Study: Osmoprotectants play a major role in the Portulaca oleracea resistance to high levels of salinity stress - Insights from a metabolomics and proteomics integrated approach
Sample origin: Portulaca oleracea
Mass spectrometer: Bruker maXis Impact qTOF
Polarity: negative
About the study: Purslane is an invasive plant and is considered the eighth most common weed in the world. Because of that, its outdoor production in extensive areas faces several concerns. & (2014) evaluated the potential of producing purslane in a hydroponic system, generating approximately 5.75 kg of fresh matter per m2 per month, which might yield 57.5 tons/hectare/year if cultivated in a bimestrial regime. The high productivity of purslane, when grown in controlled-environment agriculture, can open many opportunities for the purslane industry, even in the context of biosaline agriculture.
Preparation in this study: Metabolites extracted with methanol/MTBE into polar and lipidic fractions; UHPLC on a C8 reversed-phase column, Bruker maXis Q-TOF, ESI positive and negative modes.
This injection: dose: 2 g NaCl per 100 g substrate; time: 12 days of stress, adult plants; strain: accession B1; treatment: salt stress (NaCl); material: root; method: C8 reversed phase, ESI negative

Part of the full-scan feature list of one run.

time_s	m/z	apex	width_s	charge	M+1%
840	90.9	6.0e2	9	-	-
842	313.2	1.0e3	30	-	-
842	297.2	7.3e2	16	-	-
843	379.2	1.2e3	24	-	-
846	90.9	6.7e2	5	-	-
846	326.2	6.6e2	3	-	-
849	114.9	8.4e2	8	-	-
850	323.1	2.3e3	2	-	-
851	461.1	1.7e3	8	-	-
851	216.9	8.0e2	5	-	-
852	423.1	1.6e3	8	-	-
853	665.3	2.7e3	4	1	39
853	233.2	7.6e2	2	-	-
853	321.1	2.6e5	6	1	14
853	389.1	1.3e3	9	-	-
853	427.1	7.1e2	6	-	-
854	277.1	7.9e4	5	1	12
854	421.1	7.8e3	5	1	30
854	121.0	9.9e2	6	-	-
854	411.1	1.5e3	9	-	-
855	423.1	1.6e3	8	-	-
858	89.0	6.2e2	2	-	-
862	313.2	7.1e2	6	-	-
866	326.2	8.2e2	2	-	-
871	216.9	6.3e2	2	-	-
872	90.9	1.1e3	47	-	-
872	146.9	8.8e2	27	-	-
875	379.2	1.2e3	28	-	-
875	313.2	8.7e2	12	-	-
879	184.9	7.5e2	6	-	-
880	291.2	3.1e3	5	-	-
882	216.9	6.6e2	6	-	-
882	292.2	5.9e2	4	-	-
883	359.1	8.0e2	4	-	-
887	326.2	7.2e2	9	-	-
887	353.2	8.3e2	13	-	-
888	216.9	7.4e2	2	-	-
888	192.9	1.2e3	43	-	-
893	216.9	6.5e2	6	-	-
893	256.8	6.4e2	5	-	-
894	407.2	8.9e2	5	-	-
895	277.1	3.1e3	7	-	-
896	84.0	8.0e2	10	-	-
898	453.1	5.6e2	6	-	-
899	307.2	8.8e2	5	-	-
901	305.2	3.8e4	6	1	14
901	373.2	5.1e3	7	1	22
901	118.9	8.2e2	29	-	-
901	389.1	5.4e2	2	-	-
901	445.1	1.0e3	7	-	-
901	261.2	5.7e2	3	-	-
902	216.9	6.4e2	4	-	-
903	184.9	7.4e2	10	-	-
907	184.9	7.6e2	3	-	-
908	249.0	7.0e2	5	-	-
908	216.9	7.4e2	3	-	-
909	256.8	7.8e2	6	-	-
911	216.9	7.0e2	7	-	-
912	341.2	5.6e2	3	-	-
914	319.2	2.8e3	8	1	27
915	299.3	1.1e3	8	-	-
915	184.9	8.0e2	25	-	-
915	387.2	7.2e2	5	-	-
915	341.2	6.6e2	4	-	-
916	379.2	6.6e2	3	-	-
919	117.9	2.5e3	68	-	-
921	118.9	8.1e2	23	-	-
922	393.2	6.4e2	4	-	-
924	116.9	2.0e4	95	-	-
925	160.9	7.0e2	5	-	-
925	100.9	1.9e3	35	-	-
925	200.9	7.4e2	2	-	-
926	341.2	5.9e2	3	-	-
926	114.9	1.1e3	93	-	-
928	505.3	7.7e2	4	-	-
930	99.9	9.5e3	73	-	-
930	265.1	6.0e2	3	-	-
931	312.8	6.7e2	11	-	-
931	121.0	6.3e2	3	-	-
931	434.3	5.8e2	2	-	-
932	341.2	6.6e2	4	-	-
934	113.9	1.8e3	59	-	-
934	305.2	7.0e2	15	-	-
936	115.9	4.4e4	65	-	-
936	200.9	8.4e2	13	-	-
936	434.3	5.6e2	7	-	-
937	121.0	6.8e2	1	-	-
937	132.9	2.5e3	56	-	-
939	339.2	9.2e3	67	-	-
940	379.2	8.1e2	9	-	-
940	340.2	2.3e3	69	-	-
940	184.9	6.4e2	4	-	-
941	144.9	7.9e3	70	-	-
941	312.8	7.8e2	8	-	-
941	160.9	8.5e2	41	-	-
941	157.0	5.2e2	2	-	-
941	121.0	6.0e2	2	-	-
944	316.9	6.6e2	3	-	-
945	142.9	6.1e2	2	-	-
946	459.3	7.0e2	2	-	-
